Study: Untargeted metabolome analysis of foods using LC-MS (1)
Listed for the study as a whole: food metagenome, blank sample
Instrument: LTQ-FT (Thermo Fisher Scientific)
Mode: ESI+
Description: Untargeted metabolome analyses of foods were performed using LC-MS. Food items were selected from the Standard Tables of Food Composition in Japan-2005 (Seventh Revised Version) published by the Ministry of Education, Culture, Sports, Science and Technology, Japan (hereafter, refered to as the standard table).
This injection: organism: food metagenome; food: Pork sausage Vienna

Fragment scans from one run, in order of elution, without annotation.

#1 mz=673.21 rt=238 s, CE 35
No.;mz;intensity [%]
1;405.6108;100
2;417.4073;50
3;494.0746;25
4;503.7139;65

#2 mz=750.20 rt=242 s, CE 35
No.;mz;intensity [%]
1;272.4074;57
2;305.4918;39
3;542.9416;100

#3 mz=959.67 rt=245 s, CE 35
No.;mz;intensity [%]
1;698.2753;100

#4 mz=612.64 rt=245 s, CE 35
No.;mz;intensity [%]
1;180.5900;100

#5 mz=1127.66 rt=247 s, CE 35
No.;mz;intensity [%]
1;481.6442;100
2;1115.2908;88

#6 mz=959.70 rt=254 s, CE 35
No.;mz;intensity [%]
1;493.9709;75
2;805.6519;100

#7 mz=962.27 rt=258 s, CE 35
No.;mz;intensity [%]
1;751.1241;76
2;763.1603;100

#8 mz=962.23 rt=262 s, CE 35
No.;mz;intensity [%]
1;614.5001;100

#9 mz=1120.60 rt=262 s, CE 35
No.;mz;intensity [%]
1;297.8690;26
2;375.4553;35
3;1018.5933;34
4;1078.0220;100

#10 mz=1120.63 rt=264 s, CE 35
No.;mz;intensity [%]
1;530.8079;100
2;600.8408;56

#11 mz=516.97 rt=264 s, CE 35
No.;mz;intensity [%]
1;138.6856;100

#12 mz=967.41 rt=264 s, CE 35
No.;mz;intensity [%]
1;339.6253;34
2;569.7711;100

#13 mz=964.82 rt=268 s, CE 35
No.;mz;intensity [%]
1;435.0832;100

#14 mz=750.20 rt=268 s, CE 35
No.;mz;intensity [%]
1;331.8021;100

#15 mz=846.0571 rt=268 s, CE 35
No.;mz;intensity [%]
1;273.3835;77
2;402.7200;72
3;715.9794;100
4;799.9437;85

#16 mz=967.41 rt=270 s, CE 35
No.;mz;intensity [%]
1;457.7261;100

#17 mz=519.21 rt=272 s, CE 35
No.;mz;intensity [%]
1;176.2119;100

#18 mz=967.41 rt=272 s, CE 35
No.;mz;intensity [%]
1;528.3470;100

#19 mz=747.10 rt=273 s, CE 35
No.;mz;intensity [%]
1;236.3517;62
2;568.2755;100
3;682.5410;85

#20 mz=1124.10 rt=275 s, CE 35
No.;mz;intensity [%]
1;441.6772;47
2;469.2405;30
3;1030.2444;100

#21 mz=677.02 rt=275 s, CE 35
No.;mz;intensity [%]
1;428.8116;100

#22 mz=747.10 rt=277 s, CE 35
No.;mz;intensity [%]
1;573.5261;100

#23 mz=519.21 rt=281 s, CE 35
No.;mz;intensity [%]
1;304.3471;100

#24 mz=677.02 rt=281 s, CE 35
No.;mz;intensity [%]
1;345.8467;100

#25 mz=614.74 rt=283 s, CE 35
No.;mz;intensity [%]
1;199.2162;100
2;477.8881;53

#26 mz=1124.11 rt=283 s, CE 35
No.;mz;intensity [%]
1;334.7549;45
2;672.1868;100

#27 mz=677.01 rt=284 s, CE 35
No.;mz;intensity [%]
1;469.2499;100

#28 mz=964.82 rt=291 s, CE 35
No.;mz;intensity [%]
1;284.2653;11
2;549.5178;100
3;709.5629;43

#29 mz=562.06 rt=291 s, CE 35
No.;mz;intensity [%]
1;317.0035;100

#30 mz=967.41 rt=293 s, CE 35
No.;mz;intensity [%]
1;868.8883;41
2;874.7348;100
